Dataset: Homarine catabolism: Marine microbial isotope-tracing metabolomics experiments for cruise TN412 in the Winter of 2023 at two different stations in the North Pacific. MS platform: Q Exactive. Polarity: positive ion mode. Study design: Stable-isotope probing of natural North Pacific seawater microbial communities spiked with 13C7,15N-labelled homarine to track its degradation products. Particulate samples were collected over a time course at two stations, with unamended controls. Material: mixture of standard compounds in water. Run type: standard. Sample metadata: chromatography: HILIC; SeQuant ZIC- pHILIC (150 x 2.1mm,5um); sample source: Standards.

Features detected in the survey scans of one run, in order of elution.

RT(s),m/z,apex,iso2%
1266,280.996,2.4e4,-
1267,112.062,5.0e4,-
1269,156.991,5.8e4,-
1269,97.040,3.6e4,-
1272,100.076,1.6e5,-
1272,142.006,4.1e4,-
1276,124.087,1.7e5,-
1276,189.160,1.7e5,-
1276,128.954,1.7e5,-
1276,309.041,1.5e5,-
1276,136.062,1.2e5,-
1276,111.092,1.1e5,-
1276,97.076,9.9e4,-
1276,85.077,6.9e4,-
1276,101.071,6.5e4,-
1276,69.045,6.2e4,-
1276,117.066,6.1e4,-
1276,103.087,5.6e4,-
1276,119.090,5.4e4,-
1276,132.102,3.9e4,-
1276,76.076,3.9e4,-
1276,324.077,3.7e4,-
1276,114.067,3.5e4,-
1276,109.076,3.4e4,-
1276,139.123,2.9e4,-
1276,248.170,2.8e4,-
1276,126.066,2.6e4,-
1276,125.108,2.6e4,-
1276,102.067,2.5e4,-
1276,202.180,2.4e4,-
1277,142.123,2.6e4,-
1278,223.992,3.7e4,-
1278,255.992,2.3e4,-
1279,142.006,4.2e4,-
1279,283.972,2.8e4,-
1279,355.947,2.3e4,-
1281,96.024,8.4e4,-
1281,286.924,3.0e4,-
1281,362.984,2.9e4,-
1281,308.906,2.4e4,-
1284,129.077,5.9e4,-
1284,306.911,4.1e4,-
1285,164.971,6.6e4,-
1285,266.923,2.9e4,-
1286,298.915,7.1e4,-
1286,142.006,5.8e4,-
1286,408.877,2.3e4,-
1287,275.940,2.5e4,-
1288,178.956,3.1e4,-
1289,284.929,3.4e4,-
1290,100.025,5.3e4,-
1291,241.976,3.1e4,-
1293,364.913,2.5e4,-
1293,209.013,2.4e4,-
1293,94.046,3.4e4,-
1293,341.938,3.2e4,-
1294,216.966,2.4e4,-
1295,180.982,4.0e4,-
1296,115.964,6.3e4,-
1297,223.981,2.9e4,-
1299,142.006,5.1e4,-
1301,122.071,2.4e4,-
1302,165.991,2.6e4,-
1304,90.092,1.5e5,-
1304,169.002,2.3e4,-
1307,324.077,2.7e4,-
1307,119.090,2.4e4,-
1307,87.092,1.1e5,-
1307,367.094,7.4e4,-
1307,112.051,4.2e4,-
1307,69.045,3.7e4,-
1313,77.039,9.9e4,-
1315,117.960,3.2e4,-
1317,116.972,3.0e4,-
1318,100.051,2.5e4,-
1320,123.081,2.6e4,-
1320,121.966,2.4e4,-
1321,283.972,2.6e4,-
1324,144.138,2.4e4,-
1326,176.093,2.9e4,-
1326,91.051,2.7e4,-
1326,160.004,2.4e4,-
1332,75.056,1.8e5,-
1336,341.938,2.3e4,-
1339,193.134,2.3e4,-
1342,223.096,4.8e4,-
1342,269.035,4.6e4,-
1348,142.006,4.9e4,-
1349,188.128,2.5e4,-
1351,353.936,3.1e4,-
1352,119.090,2.6e4,-
1354,257.980,2.7e4,-
1355,92.071,2.4e4,-
1357,87.092,1.1e5,-
1357,189.160,8.5e4,-
1357,136.062,8.0e4,-
1357,97.077,5.1e4,-
1357,100.040,4.8e4,-
1357,69.045,4.4e4,-
1357,309.041,3.3e4,-
1357,91.051,3.0e4,-
1357,117.960,2.8e4,-
1357,89.035,2.6e4,-
1357,157.029,2.6e4,-
1360,112.087,2.3e4,-
1369,337.937,2.7e4,-
1371,77.039,9.9e4,-
1371,173.081,2.4e4,-
1372,181.939,7.5e4,-
1372,181.006,2.4e4,-
1373,276.933,7.1e4,-
1373,142.006,4.9e4,-
1373,185.941,3.2e4,-
1373,183.939,3.0e4,-
1373,127.075,2.8e4,-
1373,405.939,2.5e4,-
1373,371.952,2.5e4,-
1374,364.912,2.8e4,-
1376,169.086,2.7e4,-
1379,336.912,2.6e4,-
1382,198.956,6.2e4,-
1383,82.014,6.0e4,-
1384,283.972,2.4e4,-
1387,216.966,3.5e4,-
1389,97.008,1.5e5,-
1389,183.939,2.4e4,-
1389,313.950,6.1e4,-
1389,99.532,3.0e4,-
1390,276.945,1.1e5,-
1390,199.990,2.9e4,-
1390,297.972,2.8e4,-
1390,223.980,2.7e4,-
1391,304.946,1.5e5,-
1391,201.030,3.5e4,-
1392,142.005,5.7e4,-
1392,199.980,5.0e4,-
1392,178.014,4.6e4,-
1392,237.981,4.1e4,-
1392,130.933,2.9e4,-
1392,186.185,2.4e4,-
1393,182.966,1.8e5,-
1393,247.983,7.5e4,-
1393,235.960,6.1e4,-
1393,263.961,5.9e4,-
1393,281.971,2.5e4,-
1393,357.927,2.4e4,-
1394,175.981,1.3e5,-
1394,238.948,9.7e4,-
1394,348.935,8.0e4,-
1394,392.925,4.9e4,-
1394,260.998,3.6e4,-
1394,342.905,3.4e4,-
1394,366.895,3.1e4,-
1394,358.906,3.1e4,-
1394,124.051,2.4e4,-
1395,142.005,5.2e4,-
1395,263.973,2.9e4,-
1395,415.942,2.3e4,-
1396,391.941,2.5e4,-
1397,141.051,1.1e5,-
1397,127.075,2.7e4,-
1399,215.974,6.7e4,-
1399,410.885,4.7e4,-
1399,367.930,3.5e4,-
1399,411.919,2.7e4,-
1400,219.971,1.2e5,-
1400,203.993,9.8e4,-
1400,181.979,2.5e4,-
1401,134.955,5.8e4,-
1402,152.965,5.2e4,-
1402,175.990,2.9e4,-
1402,286.935,2.8e4,-
1402,260.943,1.2e5,-
1402,298.927,9.8e4,-
1402,242.945,7.8e4,-
1402,124.041,4.8e4,-
1402,350.918,2.5e4,-
1403,121.027,4.9e4,-
1403,155.982,2.3e4,-
1404,138.976,5.9e4,-
1404,142.005,5.7e4,-
1405,174.013,7.6e4,-
1405,291.095,2.8e4,-
1406,358.894,5.2e4,-
1406,277.970,3.4e4,-
1407,260.956,2.6e4,-
1407,279.950,2.4e4,-
1408,73.077,2.7e4,-
1410,218.943,3.3e4,-
1411,297.948,2.6e4,-
1411,411.919,2.3e4,-
1412,142.006,6.9e4,-
1414,145.019,7.3e4,-
1414,159.027,2.5e4,-
1415,216.953,8.5e4,-
1415,320.922,2.7e4,-
1416,77.039,1.7e5,-
1417,124.087,6.4e4,-
1418,232.114,2.4e4,-
1419,200.977,3.1e4,-
1420,155.990,7.6e4,-
1420,173.017,3.1e4,-
1421,161.050,7.2e4,-
1421,315.095,2.9e4,-
1422,121.019,4.8e4,-
1422,127.075,3.4e4,-
1422,174.113,3.4e4,-
1422,211.097,2.8e4,-
1423,95.040,1.4e5,-
1423,160.004,3.5e4,-
1425,103.017,2.9e4,-
1426,78.014,1.4e5,-
1426,124.087,5.7e4,-
1426,282.938,5.3e4,-
1426,174.985,4.6e4,-
1426,102.022,3.2e4,-
1428,71.050,2.7e4,-
1429,86.097,2.7e4,-
1429,281.971,2.4e4,-
1429,90.526,2.3e4,-
1431,282.925,9.1e4,-
1431,120.043,4.2e4,-
1431,230.065,2.3e4,-
1431,115.964,2.3e4,-
1432,338.920,5.7e4,-
1432,105.070,2.8e4,-
1432,156.974,2.5e4,-
1432,240.142,2.5e4,-
1433,124.097,4.6e4,-
1434,90.092,1.7e5,-
1434,196.967,8.2e4,-
1434,338.907,4.5e4,-
1434,127.075,4.0e4,-
1435,362.984,3.1e4,-
1435,234.133,2.8e4,-
1435,217.097,2.4e4,-
1436,192.958,4.4e4,-
1436,238.935,3.6e4,-
1436,94.046,3.5e4,-
1436,122.060,2.9e4,-
1437,174.947,1.2e5,-
1437,274.919,6.5e4,-
1437,137.050,4.6e4,-
1437,268.014,2.7e4,-
1439,62.982,9.1e4,-
1439,244.940,5.7e4,-
1439,199.996,4.6e4,-
1439,360.889,3.5e4,-
1439,241.155,2.7e4,-
1439,73.077,2.6e4,-
1440,232.114,3.6e4,-
1440,127.075,3.1e4,-
1440,278.940,1.6e5,-
1440,278.928,9.7e4,-
1440,198.962,7.7e4,-
1440,462.146,2.8e4,-
1440,382.884,2.3e4,-
1442,258.941,3.7e4,-
1442,328.910,2.5e4,-
1443,300.922,1.3e5,-
1443,214.940,1.2e5,-
1443,173.081,2.6e4,-
1443,400.881,2.4e4,-
1443,406.887,2.4e4,-
1443,340.891,2.3e4,-
1444,78.998,7.2e4,-
1444,118.006,5.4e4,-
1444,136.076,2.6e4,-
1445,322.904,4.7e4,-
1445,238.955,2.9e4,-
1445,366.882,2.5e4,-
1446,100.025,1.4e5,-
1446,300.910,8.2e4,-
1447,184.961,8.1e4,-
1447,71.050,2.3e4,-
1447,87.045,2.3e4,-
1448,124.097,5.6e4,-
1448,118.035,2.3e4,-
1448,88.022,2.3e4,-
1449,362.898,3.5e4,-
1449,98.097,2.7e4,-
1450,218.949,1.5e5,-
1450,99.092,7.1e4,-
1450,101.026,2.9e4,-
1451,284.921,4.8e4,-
1451,120.056,3.2e4,-
1451,108.081,2.6e4,-
1451,209.154,2.4e4,-
1452,92.035,2.8e4,-
1452,320.904,2.8e4,-
1453,86.061,1.7e5,-
1453,142.006,9.0e4,-
1453,127.075,4.9e4,-
1453,462.146,2.4e4,-
1454,108.045,3.1e4,-
1454,214.321,2.4e4,-
1455,137.082,7.8e4,-
1455,128.082,5.4e4,-
1455,211.062,3.3e4,-
1455,358.880,3.3e4,-
1455,106.087,3.2e4,-
1455,159.027,3.1e4,-
1455,83.086,3.0e4,-
1455,105.066,2.9e4,-
1455,350.892,2.8e4,-
1455,162.953,1.3e5,-
1455,124.087,1.2e5,-
1455,126.103,1.2e5,-
1455,122.072,9.0e4,-
1455,82.014,9.0e4,-
1455,87.092,6.7e4,-
1455,111.092,6.6e4,-
1455,346.883,5.2e4,-
1455,128.118,2.9e4,-
1455,217.097,2.8e4,-
1455,60.065,2.6e4,-
1455,142.001,2.4e4,-
1457,402.882,4.0e4,-
1457,316.905,3.0e4,-
1457,474.832,2.9e4,-
1457,276.196,2.8e4,-
1457,464.883,2.7e4,-
1457,526.883,2.6e4,-
1457,464.842,2.4e4,-
1457,155.093,2.3e4,-
1457,124.041,4.8e4,-
1457,306.903,3.5e4,-
1457,186.185,3.2e4,-
1457,149.117,3.0e4,-
1458,96.958,1.2e5,-
1458,306.915,1.1e5,-
1458,372.887,4.9e4,-
1458,98.097,3.5e4,-
1458,252.928,3.2e4,-
1458,486.900,3.2e4,-
1458,164.930,2.9e4,-
1458,422.869,2.7e4,-
1458,380.874,2.6e4,-
1459,123.055,1.1e5,-
1459,398.866,8.1e4,-
1459,127.075,4.4e4,-
1459,346.908,4.3e4,-
1459,233.123,3.7e4,-
1459,138.034,3.3e4,-
1459,370.898,2.8e4,-
1459,144.138,2.8e4,-
1459,532.440,2.7e4,-
1459,472.831,2.6e4,-
1459,172.153,2.3e4,-
1460,234.116,3.3e4,-
1461,234.077,8.3e4,-
1461,378.905,7.5e4,-
1461,118.990,5.6e4,-
1461,220.957,3.2e4,-
1461,372.874,2.4e4,-
1461,153.127,2.3e4,-
1462,111.044,2.9e4,-
1463,188.128,2.9e4,-
1465,438.858,5.1e4,-
1465,338.887,2.7e4,-
1465,217.097,2.7e4,-
1465,118.035,2.7e4,-
1465,220.051,2.4e4,-
1466,101.060,6.0e4,-
1467,228.951,6.7e4,-
1468,226.936,5.6e4,-
1469,100.051,4.2e4,-
1469,313.143,2.4e4,-
1469,116.071,7.4e4,-
1469,97.065,5.0e4,-
1469,122.007,4.9e4,-
1469,485.899,4.4e4,-
1469,109.076,4.0e4,-
1469,173.081,3.1e4,-
1469,211.097,2.5e4,-
1469,209.154,2.5e4,-
1470,280.936,1.5e5,-
1470,136.950,4.8e4,-
1470,69.045,2.6e4,-
1470,108.045,2.6e4,-
1470,94.046,2.5e4,-
1470,88.022,2.5e4,-
1471,100.979,1.2e5,-
1471,186.944,1.1e5,-
1471,192.958,2.8e4,-
1471,98.985,2.3e4,-
1472,292.908,5.7e4,-
1472,82.538,4.4e4,-
1472,328.911,3.1e4,-
1472,128.118,3.1e4,-
1473,124.087,1.4e5,-
1473,87.092,9.6e4,-
1473,86.084,5.0e4,-
1473,124.041,4.3e4,-
1474,266.923,1.2e5,-
1474,250.933,8.0e4,-
1474,137.984,3.7e4,-
1474,142.086,2.5e4,-
1475,202.946,6.2e4,-
1475,90.526,4.3e4,-
